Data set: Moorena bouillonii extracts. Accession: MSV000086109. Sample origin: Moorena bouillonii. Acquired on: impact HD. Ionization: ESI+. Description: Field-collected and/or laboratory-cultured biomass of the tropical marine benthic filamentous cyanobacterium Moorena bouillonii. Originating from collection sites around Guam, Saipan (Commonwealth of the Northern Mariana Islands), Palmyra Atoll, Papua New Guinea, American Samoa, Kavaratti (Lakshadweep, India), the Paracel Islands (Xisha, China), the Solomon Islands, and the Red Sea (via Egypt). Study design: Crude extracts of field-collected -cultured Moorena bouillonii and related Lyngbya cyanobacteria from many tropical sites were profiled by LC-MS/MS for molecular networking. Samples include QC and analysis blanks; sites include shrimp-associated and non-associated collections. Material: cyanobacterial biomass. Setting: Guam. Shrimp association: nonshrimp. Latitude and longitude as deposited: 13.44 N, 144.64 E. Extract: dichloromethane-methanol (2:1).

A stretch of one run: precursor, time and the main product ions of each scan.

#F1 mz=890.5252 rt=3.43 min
86.0655:183 120.0546:56 134.0721:112 227.1600:45 248.1506:168 276.1475:263 277.1505:46 290.1207:112 326.2345:158 343.1931:98 389.2371:999 390.2402:261 487.3247:112 502.3250:457 503.3284:148 762.4821:355 763.4862:171 764.4891:46

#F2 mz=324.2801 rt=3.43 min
72.0109:999 79.0221:98 81.0383:170 93.0393:227 95.0558:619 107.0571:136 109.0737:286 114.0641:220 121.0752:110 128.0824:190 135.0933:85 142.0987:101 182.1344:480 184.1500:272 196.1503:114 198.1289:134 200.1471:366 324.2794:228

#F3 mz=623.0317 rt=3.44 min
182.0068:37 184.0231:72 200.0198:54 289.9319:49 331.9443:104 351.9510:81 353.9476:46 393.9639:175 413.9720:111 415.9678:100 455.9829:159 457.9796:55 475.9899:174 477.9861:331 540.0043:813 541.0068:82 558.0147:261 623.0314:999

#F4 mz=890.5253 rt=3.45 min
86.0654:175 120.0544:52 134.0719:121 248.1503:168 276.1470:280 277.1509:47 290.1205:119 326.2343:159 343.1930:93 374.2372:50 389.2368:999 390.2403:247 487.3244:110 502.3253:519 503.3277:160 601.3953:49 762.4819:364 763.4849:180

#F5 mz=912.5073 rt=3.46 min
530.3770:6 595.3820:11 637.3502:6 912.5064:999

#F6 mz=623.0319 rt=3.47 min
182.0069:52 184.0235:90 200.0197:66 289.9313:43 331.9440:80 351.9525:60 353.9465:38 393.9641:156 413.9715:107 415.9670:90 455.9834:156 457.9781:49 475.9900:160 477.9852:313 540.0039:794 541.0079:87 558.0150:262 623.0317:999

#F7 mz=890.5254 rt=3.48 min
86.0653:177 120.0545:62 134.0720:141 227.1605:48 248.1507:184 276.1473:310 290.1205:135 326.2344:170 343.1930:95 374.2358:49 389.2368:999 390.2404:255 487.3249:113 502.3247:579 503.3279:190 601.3951:52 762.4819:400 763.4845:204

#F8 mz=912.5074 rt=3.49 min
530.3774:5 535.3235:10 595.3827:14 912.5067:999

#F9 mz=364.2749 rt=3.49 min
117.0432:72 205.0845:73 215.0687:168 233.0809:79 234.1313:999 235.1348:130

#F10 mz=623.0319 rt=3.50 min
182.0078:35 184.0236:62 200.0199:38 289.9326:46 331.9444:96 351.9514:56 393.9646:150 395.9602:36 413.9711:109 415.9666:110 455.9825:148 457.9774:49 475.9904:163 477.9863:322 540.0035:819 541.0065:91 558.0150:266 623.0312:999

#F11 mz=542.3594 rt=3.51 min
84.0493:249 95.0563:192 109.0368:170 109.0737:161 111.0167:168 117.0429:199 121.0391:291 135.0193:157 153.1053:724 170.1335:999 180.0827:208 218.1019:255 303.2196:171 309.1876:200 321.1868:194 337.1848:156 339.1974:266 508.3501:158

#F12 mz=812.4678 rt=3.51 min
100.0832:126 128.0817:305 156.0798:999 157.0835:125 182.0983:174 213.1429:347 243.1559:96 308.1582:65 404.2559:46 418.2660:95 485.2441:66 570.2991:124 598.3286:45 600.3095:57 683.3864:47 727.4125:87 810.4867:324 812.4673:517

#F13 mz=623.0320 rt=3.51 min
182.0074:37 184.0235:60 200.0201:39 289.9304:47 331.9453:91 351.9519:61 393.9643:166 413.9708:99 415.9669:103 455.9838:141 457.9783:46 475.9897:166 477.9854:305 540.0045:772 541.0066:95 558.0162:264 620.3760:49 623.0317:999

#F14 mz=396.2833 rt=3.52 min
171.0601:165 187.0926:999 188.0962:128 199.0931:78 213.1106:221 227.1275:183 269.1771:140 396.2827:44

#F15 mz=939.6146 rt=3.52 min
222.1327:617 223.1362:87 324.2185:42 335.2238:999 336.2271:210

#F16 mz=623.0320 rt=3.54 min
289.9320:52 331.9445:86 351.9517:71 353.9482:36 393.9637:189 413.9718:117 415.9673:118 455.9834:167 457.9801:49 475.9901:182 477.9861:320 478.9827:38 540.0042:840 541.0074:106 558.0153:269 620.3767:82 621.3794:39 623.0317:999

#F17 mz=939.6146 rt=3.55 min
222.1329:579 223.1369:80 324.2184:49 335.2240:999 336.2270:213

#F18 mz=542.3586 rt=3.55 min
84.0500:180 111.0167:177 117.0434:146 121.0388:169 135.0201:133 153.1051:677 170.1333:999 180.0828:364 188.1450:128 194.1004:127 198.0945:309 218.1016:142 257.1152:126 258.0981:173 266.1617:241 321.1879:154 337.1833:140 339.1978:191

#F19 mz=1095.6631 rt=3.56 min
213.1065:17 294.1702:22 326.1976:42 327.2021:12 530.3771:16 535.3203:14 546.3787:11 566.3575:13 567.3627:9 568.3436:9 582.3513:21 583.3560:9 584.3544:9 1067.6321:8 1081.6455:42 1082.6489:21 1093.6478:23 1095.6613:999

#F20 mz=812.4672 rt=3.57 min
100.0828:125 128.0820:290 156.0797:999 157.0832:101 182.0979:167 213.1428:330 243.1553:67 308.1584:65 403.2518:60 404.2560:80 418.2658:70 485.2458:64 570.2981:106 571.3019:52 683.3884:49 727.4105:83 810.4865:319 812.4661:483

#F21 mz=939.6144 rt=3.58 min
222.1328:604 223.1355:85 324.2180:45 335.2239:999 336.2274:221

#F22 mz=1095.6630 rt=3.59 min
142.0621:7 213.1079:16 294.1700:16 326.1990:34 327.2010:12 530.3805:24 531.3809:8 532.3596:6 566.3550:16 567.3563:7 568.3549:9 1051.6771:8 1063.6401:7 1067.6329:9 1081.6489:34 1082.6505:18 1093.6486:16 1095.6620:999

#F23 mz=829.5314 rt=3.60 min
194.1352:56 196.1148:81 222.1327:999 223.1364:135 335.2237:723 336.2271:156 448.3121:294 449.3154:82 561.3992:196 562.4020:67 674.4855:131 675.4867:52 829.5228:229

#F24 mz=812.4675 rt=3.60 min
100.0827:151 128.0814:289 156.0797:999 157.0833:108 182.0981:201 213.1424:316 243.1567:92 308.1573:77 403.2529:66 404.2564:94 485.2432:59 488.3667:70 570.2997:147 655.4048:75 725.4261:58 727.4126:87 810.4859:392 812.4669:464

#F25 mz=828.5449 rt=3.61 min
194.1356:63 196.1148:88 222.1328:999 223.1358:154 335.2239:713 336.2269:149 448.3123:287 449.3156:83 561.3997:182 562.4023:66 674.4854:129 675.4896:60

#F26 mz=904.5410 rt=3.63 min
100.0832:233 134.0721:50 248.1504:110 276.1469:94 290.1205:66 340.2504:74 343.1930:46 403.2529:999 404.2565:264 501.3402:96 516.3412:61 776.4979:150 777.5015:82

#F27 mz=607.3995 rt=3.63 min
114.0641:391 142.0627:999 143.0651:91 196.1151:140 227.1591:116 255.1570:485 256.1591:71 340.2503:353 341.2537:70 453.3385:328 454.3445:88 532.3584:170 533.3629:54 605.2551:48 605.4236:103

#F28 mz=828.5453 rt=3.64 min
194.1356:57 196.1151:82 222.1329:999 223.1362:143 335.2241:709 336.2272:155 448.3128:284 449.3163:84 561.3999:182 562.4032:69 674.4866:121 675.4893:56

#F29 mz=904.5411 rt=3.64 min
100.0831:229 134.0719:47 248.1505:112 276.1472:107 290.1206:65 340.2506:81 343.1934:44 403.2530:999 404.2563:268 405.2592:42 501.3405:95 516.3409:60 776.4974:159 777.5007:81

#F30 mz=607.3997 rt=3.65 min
114.0642:411 142.0625:999 143.0658:99 196.1149:143 227.1598:105 255.1563:520 256.1599:69 340.2504:330 341.2523:64 453.3394:336 454.3410:84 532.3589:107 533.3614:44 605.4224:75

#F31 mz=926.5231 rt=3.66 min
549.2823:10 609.4025:8 651.3681:5 924.5110:7 926.5228:999

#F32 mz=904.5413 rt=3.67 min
100.0832:265 120.0546:43 134.0719:51 248.1506:133 276.1472:115 290.1208:61 340.2507:81 343.1929:44 403.2532:999 404.2566:265 405.2591:41 501.3406:97 516.3406:61 776.4982:158 777.5014:79

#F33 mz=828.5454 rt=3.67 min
194.1359:56 196.1152:83 222.1329:999 223.1362:137 335.2241:714 336.2274:153 448.3127:297 449.3158:83 561.3995:183 562.4025:70 674.4862:128 675.4892:55

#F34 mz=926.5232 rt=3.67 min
549.2800:7 609.3984:7 651.3698:6 926.5231:999

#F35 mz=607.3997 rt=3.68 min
114.0642:456 142.0627:999 143.0659:97 196.1156:172 227.1593:127 255.1563:574 256.1594:68 340.2509:317 341.2534:105 453.3385:360 454.3431:98 532.3594:266 533.3629:86

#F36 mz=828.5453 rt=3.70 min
194.1359:55 196.1152:85 222.1330:999 223.1362:147 335.2241:730 336.2273:160 448.3127:302 449.3160:88 561.3996:197 562.4026:75 674.4863:139 675.4896:58

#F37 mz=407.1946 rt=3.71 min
103.0259:49 105.0054:999 105.0415:910 106.0094:63 106.0452:80 225.0749:95 251.0927:216 303.1268:289 304.1310:58 329.1455:69 407.1942:224

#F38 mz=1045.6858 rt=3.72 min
126.0294:48 142.0625:100 144.0422:91 181.0775:76 185.1094:53 211.1275:53 213.1068:274 294.1700:415 295.1732:71 326.1982:999 327.2016:182 439.2866:69 720.4817:95 817.5354:133 818.5402:63 1013.6603:113 1014.6626:69 1045.6851:361

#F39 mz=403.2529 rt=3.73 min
100.0831:353 105.0055:626 105.0418:521 120.0545:999 121.0583:104 191.1246:43 225.0754:66 248.1504:186 251.0923:109 257.2132:45 303.1277:170 329.1454:44 400.3106:44

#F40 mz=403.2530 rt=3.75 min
100.0831:344 103.0252:45 105.0054:671 105.0417:674 120.0546:999 121.0578:79 191.1245:63 216.1224:46 225.0749:76 248.1498:230 251.0923:157 257.2119:50 303.1272:202 329.1449:63 400.3116:47

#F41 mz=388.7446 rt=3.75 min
86.0648:174 100.0833:450 105.0421:93 114.0641:108 119.0461:62 120.0548:999 121.0575:94 134.0718:702 135.0760:78 142.0627:83 213.1778:81 216.1219:158 248.1508:194 275.1626:89 276.1456:71 343.1917:130 343.2302:65 371.2272:122

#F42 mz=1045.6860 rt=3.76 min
142.0629:122 144.0424:117 181.0778:59 196.1152:77 211.1278:68 213.1068:272 294.1703:373 295.1730:66 326.1983:999 327.2013:188 439.2873:79 607.3961:59 720.4820:73 817.5356:132 818.5389:64 1013.6598:156 1014.6618:95 1045.6852:585

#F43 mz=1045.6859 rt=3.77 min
142.0627:145 144.0424:138 181.0779:59 196.1148:88 211.1276:82 213.1067:299 294.1702:373 295.1733:65 326.1982:999 327.2014:189 340.2145:68 439.2867:78 607.3957:60 720.4823:69 817.5364:121 1013.6595:147 1014.6630:95 1045.6854:594

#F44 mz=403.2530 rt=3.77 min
100.0831:385 105.0055:315 105.0420:330 120.0546:999 121.0582:99 191.1239:114 216.1212:50 217.1427:70 248.1499:201 251.0931:74 257.2126:102 273.2093:52 303.1287:81

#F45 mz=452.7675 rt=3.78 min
86.0654:157 100.0832:477 114.0645:93 120.0546:886 121.0580:84 134.0721:999 135.0755:110 185.1458:128 213.1432:141 213.1796:128 216.1221:84 248.1505:448 249.1540:83 276.1475:110 340.2510:83 343.1934:138 374.2369:230 403.2532:254

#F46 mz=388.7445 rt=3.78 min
86.0650:136 100.0834:434 105.0418:65 114.0644:102 120.0547:999 121.0583:91 134.0722:822 135.0751:80 142.0633:97 172.1036:96 213.1798:93 216.1232:106 248.1513:227 275.1623:75 313.1487:56 343.1933:130 343.2271:58 371.2262:120

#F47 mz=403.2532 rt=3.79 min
100.0833:349 105.0054:217 105.0417:198 120.0547:999 121.0583:105 163.1261:45 191.1248:118 248.1502:169 251.0933:51 257.2137:71 273.2088:46 303.1279:47

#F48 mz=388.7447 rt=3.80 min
86.0654:165 100.0832:441 101.0865:49 114.0637:115 119.0465:72 120.0546:999 121.0581:77 134.0719:719 135.0750:88 142.0629:131 172.1020:99 213.1798:91 216.1221:133 248.1501:257 275.1625:58 343.1942:108 343.2294:91 371.2238:139

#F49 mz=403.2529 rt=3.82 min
100.0829:298 105.0053:166 105.0414:168 120.0547:999 121.0587:87 191.1246:139 216.1210:42 217.1423:50 248.1505:164 251.0934:43 257.2131:69 303.1277:52 400.3097:43

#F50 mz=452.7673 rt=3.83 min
86.0655:161 100.0832:501 114.0644:87 120.0546:889 121.0581:95 134.0720:999 135.0756:111 185.1456:121 213.1430:156 213.1793:129 216.1221:86 248.1504:460 276.1476:126 340.2510:85 343.1931:132 371.2259:82 374.2367:235 403.2530:265

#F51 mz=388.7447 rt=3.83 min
86.0653:160 100.0834:441 105.0425:98 114.0643:120 120.0544:999 121.0582:117 134.0718:726 135.0748:82 142.0648:76 172.1014:94 185.1450:62 213.1784:99 216.1225:139 248.1503:176 275.1622:69 343.1909:149 343.2305:83 371.2245:162

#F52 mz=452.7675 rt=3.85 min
86.0656:165 100.0833:503 114.0645:92 120.0546:914 121.0580:82 134.0719:999 135.0755:110 185.1457:121 213.1432:131 213.1795:128 216.1218:79 248.1505:442 276.1474:115 340.2508:77 343.1929:135 371.2257:80 374.2364:219 403.2529:246

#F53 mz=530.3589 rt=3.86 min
81.0380:217 95.0559:440 107.0578:229 109.0735:330 111.0531:163 119.0592:161 121.0750:231 123.0908:207 135.0923:171 172.1131:161 177.1442:300 195.1564:363 259.2286:544 277.2405:999 278.2441:185 313.2194:468 402.3308:371 438.3084:429

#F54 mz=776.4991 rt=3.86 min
100.0837:364 120.0537:79 134.0713:101 248.1505:153 276.1476:196 340.2508:187 343.1922:102 348.2780:50 377.2583:188 378.2629:100 403.2530:999 404.2570:299 422.2963:131 423.3004:53 470.2483:70 501.3426:89 509.7793:57 776.4963:96

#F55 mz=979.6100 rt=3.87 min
224.1487:573 225.1522:79 324.2184:50 337.2398:999 338.2429:210 437.3073:47 547.3837:52

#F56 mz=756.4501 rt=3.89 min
86.0655:42 126.0298:197 142.0632:62 195.1308:47 196.1156:114 211.1275:427 212.1301:46 274.1316:71 324.2189:999 325.2219:210 437.3075:666 438.3106:190 628.4075:147 629.4088:62

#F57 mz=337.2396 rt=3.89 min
69.0366:70 81.0378:76 93.0396:60 95.0558:152 105.0414:64 107.0579:65 109.0734:61 121.0745:205 133.0774:60 135.0922:57 139.0882:341 182.0441:64 196.1499:169 224.1483:999 225.1514:101 256.2481:98 335.2308:76 337.2401:57

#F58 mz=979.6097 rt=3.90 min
224.1485:519 225.1519:75 324.2183:52 337.2395:999 338.2426:215 437.3077:46 547.3840:56

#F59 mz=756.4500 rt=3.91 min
86.0652:47 126.0293:193 142.0622:72 195.1307:67 196.1149:122 211.1269:480 212.1307:57 274.1312:79 324.2183:999 325.2211:216 437.3068:691 438.3110:192 628.4052:153 629.4102:67

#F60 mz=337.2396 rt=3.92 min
79.0230:46 81.0384:71 93.0398:126 95.0557:106 97.0359:64 105.0426:85 109.0727:65 117.0431:68 121.0753:130 135.0936:57 139.0879:246 182.0446:54 196.1514:230 224.1491:999 225.1519:147 256.2503:73 277.2026:66 335.2320:81
